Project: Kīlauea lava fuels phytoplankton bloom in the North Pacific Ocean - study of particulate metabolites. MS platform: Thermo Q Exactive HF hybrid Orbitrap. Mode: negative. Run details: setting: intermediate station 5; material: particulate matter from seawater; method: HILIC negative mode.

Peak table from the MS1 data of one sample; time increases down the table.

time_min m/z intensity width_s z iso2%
5.56 213.074 2.8e5 7 - -
5.56 390.176 2.0e5 19 1 -
5.56 233.924 7.5e4 14 - -
5.56 343.064 5.1e4 6 - -
5.57 135.097 2.2e5 28 - -
5.57 473.283 1.5e5 13 - -
5.57 60.967 1.2e5 18 - -
5.57 156.996 7.9e4 15 - -
5.59 214.080 2.6e5 40 - -
5.60 227.695 1.2e5 15 - -
5.60 426.839 1.0e5 20 - -
5.60 117.091 6.8e4 7 - -
5.62 61.010 1.0e5 12 - -
5.65 61.017 1.2e5 9 - -
5.67 60.957 1.9e5 51 - -
5.67 311.169 1.0e5 76 - -
5.67 226.109 8.1e4 12 - -
5.68 251.079 8.4e4 31 - -
5.68 136.936 8.0e4 19 - -
5.68 196.903 5.6e4 8 - -
5.70 87.008 6.9e4 38 - -
5.71 281.249 6.8e4 6 - -
5.73 286.912 1.5e5 25 - -
5.73 279.039 1.3e5 23 - -
5.73 124.990 9.7e4 38 - -
5.74 243.062 1.1e5 18 - -
5.74 101.023 6.3e4 9 - -
5.74 171.066 5.0e4 7 - -
5.76 161.045 8.9e4 13 - -
5.77 428.837 9.9e4 27 - -
5.77 325.185 9.0e4 19 - -
5.77 206.046 7.5e4 14 - -
5.77 260.129 6.5e4 8 - -
5.77 134.972 5.3e4 7 - -
5.79 212.937 9.2e4 28 - -
5.79 261.109 7.1e4 9 - -
5.81 164.071 1.7e5 21 - -
5.81 61.010 1.1e5 13 - -
5.82 172.121 9.4e4 22 - -
5.84 288.909 5.3e4 8 - -
5.85 192.911 6.8e4 15 - -
5.87 109.040 1.1e5 10 - -
5.87 61.009 9.4e4 13 - -
5.88 310.902 2.2e5 81 - -
5.88 60.973 1.3e5 123 - -
5.88 60.976 1.1e5 14 - -
5.88 338.910 8.9e4 19 - -
5.90 212.872 6.3e4 9 - -
5.92 194.940 1.3e5 16 - -
5.92 233.924 7.8e4 7 - -
5.93 227.693 1.3e5 30 - -
5.93 137.027 1.1e5 81 - -
5.93 99.925 9.3e4 129 - -
5.93 226.108 7.3e4 8 - -
5.93 196.903 5.2e4 8 - -
5.95 238.128 2.3e5 71 - -
5.96 149.081 7.8e4 13 - -
5.98 117.018 5.5e4 9 - -
5.99 61.037 8.8e4 5 - -
6.01 60.869 3.5e5 8 - -
6.01 61.027 2.0e5 31 - -
6.01 386.183 5.6e4 10 - -
6.04 227.695 1.2e5 8 - -
6.06 426.839 8.2e4 13 - -
6.06 239.113 6.9e4 13 - -
6.07 95.983 2.4e5 27 - -
6.09 214.080 2.7e5 54 - -
6.09 306.069 1.8e5 31 - -
6.09 346.872 1.1e5 42 - -
6.09 98.024 7.3e4 26 - -
6.10 211.282 5.3e4 8 - -
6.12 268.946 3.4e5 33 - -
6.13 96.984 2.1e5 16 - -
6.13 280.265 1.0e5 34 - -
6.13 424.901 8.6e4 10 - -
6.15 61.027 1.9e5 15 - -
6.15 348.870 7.4e4 5 - -
6.17 60.962 7.2e4 8 - -
6.17 148.112 6.9e4 19 - -
6.18 61.036 1.4e5 17 - -
6.20 60.977 1.3e5 35 - -
6.21 137.940 1.0e5 110 - -
6.21 313.931 8.4e4 48 - -
6.21 281.249 8.2e4 11 - -
6.23 60.957 1.8e5 35 - -
6.23 377.143 1.3e5 47 - -
6.23 428.837 9.2e4 22 - -
6.24 71.013 8.7e4 9 - -
6.24 138.019 8.0e4 52 - -
6.24 192.911 7.0e4 15 - -
6.24 118.926 6.9e4 8 - -
6.24 212.872 6.2e4 13 - -
6.24 140.071 4.9e4 6 - -
6.26 90.027 8.7e4 11 - -
6.28 292.892 3.0e5 21 - -
6.28 325.184 8.0e4 15 - -
6.29 105.935 7.9e4 12 - -
6.31 346.924 2.4e5 31 - -
6.31 61.009 1.3e5 50 - -
6.31 64.000 1.0e5 10 - -
6.32 156.996 8.6e4 31 - -
6.34 60.978 9.4e4 13 - -
6.35 272.884 1.5e5 21 - -
6.37 61.008 1.2e5 22 - -
6.37 157.012 5.1e4 5 - -
6.39 60.967 1.2e5 6 - -
6.39 115.039 6.6e4 16 - -
6.40 87.008 6.7e4 15 - -
6.42 101.023 1.1e5 36 - -
6.45 152.034 6.0e4 10 - -
6.46 61.027 1.6e5 12 - -
6.48 60.974 8.5e4 7 - -
6.51 195.905 2.4e5 86 - -
6.51 60.976 1.4e5 14 - -
6.51 124.990 1.0e5 31 - -
6.52 196.903 6.5e4 23 - -
6.52 313.932 6.0e4 7 - -
6.52 129.091 5.8e4 14 - -
6.54 61.027 2.1e5 28 - -
6.54 61.009 1.1e5 56 - -
6.54 238.109 8.1e4 50 - -
6.57 60.979 9.8e4 7 - -
6.57 170.082 8.9e4 27 - -
6.59 60.869 3.2e5 11 - -
6.59 226.083 9.7e4 18 - -
6.59 325.185 8.3e4 8 - -
6.60 136.936 1.1e5 52 - -
6.60 169.017 9.3e4 18 - -
6.60 211.282 6.4e4 6 - -
6.60 174.961 5.9e4 11 - -
6.62 61.004 1.7e5 28 - -
6.65 140.985 3.3e5 23 - -
6.65 227.695 1.1e5 11 - -
6.65 261.109 1.1e5 19 - -
6.65 95.975 7.0e4 19 - -
6.65 338.910 6.2e4 7 - -
6.66 214.080 2.7e5 15 - -
6.66 60.957 1.7e5 26 - -
6.68 135.030 1.8e5 21 - -
6.68 152.001 1.0e5 30 - -
6.68 148.112 8.6e4 17 - -
6.68 428.837 7.9e4 39 - -
6.69 226.108 9.7e4 24 - -
6.71 60.975 9.9e4 29 - -
6.71 283.630 8.9e4 128 - -
6.71 196.904 7.5e4 5 - -
6.73 239.140 3.4e5 111 - -
6.73 311.169 1.0e5 18 - -
6.73 222.970 8.8e4 17 - -
6.73 239.113 7.6e4 53 - -
6.73 156.066 6.2e4 6 - -
6.77 60.974 1.0e5 13 - -
6.80 265.148 1.2e5 81 - -
6.80 112.998 8.9e4 16 - -
6.80 211.282 6.3e4 10 - -
6.82 60.869 3.3e5 9 - -
6.82 377.143 1.2e5 38 - -
6.82 212.872 6.4e4 18 - -
6.83 214.080 3.2e5 22 - -
6.83 213.074 3.1e5 18 - -
6.83 122.975 6.8e4 21 - -
6.88 71.013 9.1e4 9 - -
6.88 152.970 5.5e4 6 - -
6.88 161.045 5.0e4 11 - -
6.89 87.044 2.7e5 15 - -
6.89 228.070 1.3e5 112 - -
6.89 233.924 9.2e4 29 - -
6.89 148.112 6.7e4 8 - -
6.91 155.946 2.5e5 107 - -
6.91 61.037 7.5e4 8 - -
6.92 72.992 1.1e5 85 - -
6.94 283.130 2.7e5 25 - -
6.94 169.017 1.1e5 13 - -
6.94 129.091 5.2e4 10 - -
6.96 60.869 2.8e5 6 - -
6.97 61.002 2.0e5 7 - -
6.97 117.091 5.2e4 9 - -
6.99 61.036 1.5e5 33 - -
6.99 280.265 6.7e4 18 - -
6.99 117.040 6.0e4 8 - -
7.00 130.086 2.5e5 16 - -
7.00 87.008 5.8e4 32 - -
7.00 140.965 5.6e4 6 - -
7.02 107.035 1.9e5 6 - -
7.02 121.051 1.1e5 5 - -
7.05 109.040 9.9e4 10 - -
7.05 156.996 7.9e4 30 - -
7.05 226.108 5.5e4 8 - -
7.06 174.961 8.1e4 8 - -
7.06 98.024 7.0e4 13 - -
7.06 212.132 5.8e4 8 - -
7.08 213.074 2.6e5 6 - -
7.08 117.018 7.6e4 5 - -
7.09 156.943 1.8e5 97 - -
7.09 61.011 9.8e4 11 - -
7.09 229.144 8.5e4 11 - -
7.09 118.926 5.7e4 13 - -
7.11 227.694 1.1e5 18 - -
7.11 325.185 8.0e4 10 - -
7.11 61.004 7.2e4 9 - -
7.12 192.911 1.0e5 6 - -
7.14 208.934 3.4e5 117 - -
7.14 222.970 5.5e4 6 - -
7.17 256.086 1.6e5 39 - -
7.17 215.129 1.2e5 16 - -
7.19 116.949 7.6e4 17 - -
7.19 148.112 7.0e4 11 - -
7.20 116.933 3.2e5 85 - -
7.20 102.988 1.4e5 16 - -
7.20 212.937 1.2e5 50 - -
7.20 195.082 6.0e4 9 - -
7.23 60.869 3.1e5 17 - -
7.23 140.965 8.1e4 10 - -
7.23 152.970 6.7e4 22 - -
7.23 174.961 6.6e4 7 - -
7.25 161.045 1.2e5 12 - -
7.25 140.985 5.6e4 13 - -
7.26 60.976 1.0e5 10 - -
7.26 211.282 7.1e4 18 - -
7.26 148.961 6.5e4 31 - -
7.28 473.283 7.9e4 19 - -
7.28 95.975 6.1e4 8 - -
7.29 60.975 1.3e5 38 - -
7.29 122.975 5.1e4 5 - -
7.31 227.689 1.3e5 15 - -
7.32 61.010 1.4e5 32 - -
7.32 298.957 9.8e4 8 - -
7.32 115.039 6.5e4 9 - -
7.32 343.063 6.0e4 7 - -
7.34 87.044 3.3e5 58 - -
7.34 60.957 2.2e5 9 - -
7.34 128.993 2.2e5 10 - -
7.34 61.027 2.2e5 43 - -
7.34 106.980 1.5e5 6 - -
7.34 140.071 1.1e5 42 - -
7.35 95.983 3.4e5 10 - -
7.35 169.098 3.2e5 94 - -
7.35 108.986 1.3e5 8 - -
7.35 137.026 8.7e4 46 - -
7.35 134.981 7.8e4 20 - -
7.35 117.018 7.3e4 16 - -
7.35 117.091 5.9e4 8 - -
7.38 78.966 2.1e5 55 - -
7.38 125.899 1.4e5 12 - -
7.40 131.083 2.5e5 18 - -
7.41 242.103 8.9e4 4 - -
7.41 133.984 8.7e4 6 - -
7.43 109.028 1.8e5 9 - -
7.43 122.975 6.7e4 9 - -
7.46 61.027 2.5e5 37 - -
7.46 325.028 1.3e5 10 - -
7.47 60.977 1.6e5 26 - -
7.49 178.071 2.2e5 17 - -
7.50 109.040 1.6e5 18 - -
7.52 164.035 1.5e5 28 - -
7.52 171.138 8.4e4 9 - -
7.54 317.996 1.0e5 6 - -
7.55 126.019 2.9e5 11 - -
7.57 82.029 1.8e5 13 - -
7.58 227.690 1.3e5 10 - -
7.58 99.925 7.4e4 16 - -
7.60 109.005 2.4e5 10 - -
7.60 92.049 1.8e5 16 - -
7.60 61.008 1.5e5 27 - -
7.60 227.693 1.3e5 10 - -
7.63 292.892 1.8e5 35 - -
7.63 192.911 9.0e4 13 - -
7.63 134.981 8.4e4 7 - -
7.63 87.008 6.6e4 8 - -
7.63 314.147 6.2e4 8 - -
7.65 134.960 3.4e5 76 - -
7.65 338.910 9.5e4 22 - -
7.65 72.992 8.9e4 20 - -
7.65 239.113 7.0e4 11 - -
7.65 298.957 6.1e4 5 - -
7.66 155.001 1.9e5 10 - -
7.68 266.090 1.0e5 15 - -
7.69 61.007 1.4e5 31 - -
7.69 137.027 9.7e4 12 - -
7.71 214.080 2.4e5 40 - -
7.72 562.875 1.7e5 25 - -
7.72 60.973 1.5e5 39 - -
7.72 227.691 1.4e5 24 - -
7.72 95.975 7.4e4 30 - -
7.74 61.017 1.9e5 12 - -
7.74 265.148 1.1e5 7 - -
7.74 112.998 6.1e4 13 - -
7.75 61.036 1.9e5 11 - -
7.75 272.884 1.1e5 38 - -
7.75 300.964 7.9e4 9 - -
7.77 211.282 6.0e4 8 - -
7.79 267.074 1.4e5 22 - -
7.79 60.975 1.4e5 27 - -
7.79 235.954 1.2e5 41 - -
7.79 286.912 8.1e4 25 - -
7.79 172.992 7.2e4 8 - -
7.80 60.957 2.3e5 33 - -
7.80 171.138 9.0e4 9 - -
7.80 140.071 8.9e4 39 - -
7.80 127.896 7.2e4 8 - -
7.82 210.931 1.3e5 37 - -
7.82 325.185 6.4e4 5 - -
7.83 346.872 1.8e5 26 - -
7.83 310.902 1.5e5 37 - -
7.83 137.027 6.7e4 8 - -
7.83 196.903 6.6e4 8 - -
7.85 60.966 1.3e5 23 - -
7.85 87.008 7.6e4 10 - -
7.86 84.008 8.7e4 20 - -
7.88 77.968 2.2e5 185 - -
7.88 140.965 1.1e5 22 - -
7.91 60.967 1.3e5 6 - -
7.91 109.028 6.7e4 6 - -
7.92 174.954 2.3e5 41 - -
7.92 268.071 2.0e5 49 - -
7.92 125.899 1.3e5 18 - -
7.92 105.935 1.3e5 57 - -
7.92 203.082 1.1e5 16 - -
7.92 98.024 1.0e5 27 - -
7.92 206.101 7.1e4 8 - -
7.92 136.039 6.0e4 8 - -
7.92 101.023 5.8e4 10 - -
7.94 146.045 1.9e5 9 - -
7.94 212.131 5.5e4 13 - -
7.96 348.870 1.4e5 23 - -
7.96 129.091 5.1e4 6 - -
7.97 102.055 1.5e5 95 - -
7.97 61.009 1.3e5 30 - -
7.97 72.992 1.2e5 33 - -
7.99 60.973 1.4e5 52 - -
7.99 338.910 9.0e4 17 - -
7.99 136.957 5.4e4 8 - -
8.00 228.070 1.0e5 14 - -
8.00 199.170 8.5e4 47 - -
8.00 99.925 8.1e4 22 - -
8.00 196.903 6.8e4 4 - -
8.02 60.869 3.4e5 9 - -
8.02 192.951 8.8e4 7 - -
8.05 106.040 3.0e5 5 - -
8.05 208.934 2.7e5 41 - -
8.05 60.975 1.3e5 36 - -
8.05 473.283 8.0e4 8 - -
8.05 325.185 7.0e4 10 - -
8.05 109.028 6.6e4 10 - -
8.05 137.027 6.2e4 8 - -
8.07 148.112 9.7e4 14 - -
8.07 311.169 9.7e4 18 - -
8.07 137.940 6.2e4 18 - -
8.08 265.148 8.2e4 20 - -
8.08 136.936 5.8e4 13 - -
8.10 132.983 3.2e5 41 - -
8.10 156.996 8.4e4 16 - -
8.10 171.138 7.4e4 13 - -
8.10 428.837 6.4e4 7 - -
8.11 117.928 1.8e5 8 - -
8.11 133.984 1.1e5 31 - -
8.11 242.103 5.5e4 10 - -
8.13 242.078 1.3e5 13 - -
8.13 134.981 1.2e5 25 - -
8.13 129.091 6.8e4 9 - -
8.13 426.838 6.4e4 6 - -
8.14 138.019 8.8e4 24 - -
8.14 87.008 6.4e4 10 - -
8.16 345.131 1.4e5 14 - -
8.16 190.974 1.3e5 32 - -
8.16 156.000 8.7e4 7 - -
8.18 148.961 1.2e5 47 - -
8.18 140.965 7.2e4 9 - -
8.19 60.967 1.2e5 13 - -
8.21 227.201 8.2e4 27 - -
8.21 160.978 6.7e4 5 - -
8.24 61.027 1.5e5 15 - -
8.25 116.949 9.1e4 13 - -
8.27 61.010 1.1e5 12 - -
8.27 199.992 1.0e5 7 - -
8.28 84.008 9.7e4 14 - -
8.30 60.869 3.4e5 4 - -
8.31 61.011 1.1e5 7 - -
8.31 201.990 8.8e4 7 - -
8.31 211.282 5.1e4 6 - -
8.33 171.847 2.7e5 58 - -
8.33 218.896 1.3e5 12 - -
8.33 60.978 1.0e5 10 - -
8.33 215.129 6.7e4 5 - -
8.33 79.956 6.3e4 5 - -
8.34 160.097 3.2e5 16 - -
8.34 107.035 1.3e5 7 - -
8.36 256.879 1.9e5 43 - -
8.37 221.896 2.6e5 15 - -
8.37 101.023 1.4e5 19 - -
8.37 223.894 1.4e5 16 - -
8.37 308.677 6.9e4 14 - -
8.39 228.070 8.7e4 10 - -
8.40 231.966 3.3e5 7 - -
8.40 229.968 3.1e5 10 - -
8.40 133.015 2.7e5 13 - -
8.40 190.022 1.3e5 12 - -
8.40 171.138 1.0e5 7 - -
8.40 376.866 7.3e4 6 - -
8.42 179.844 1.8e5 48 - -
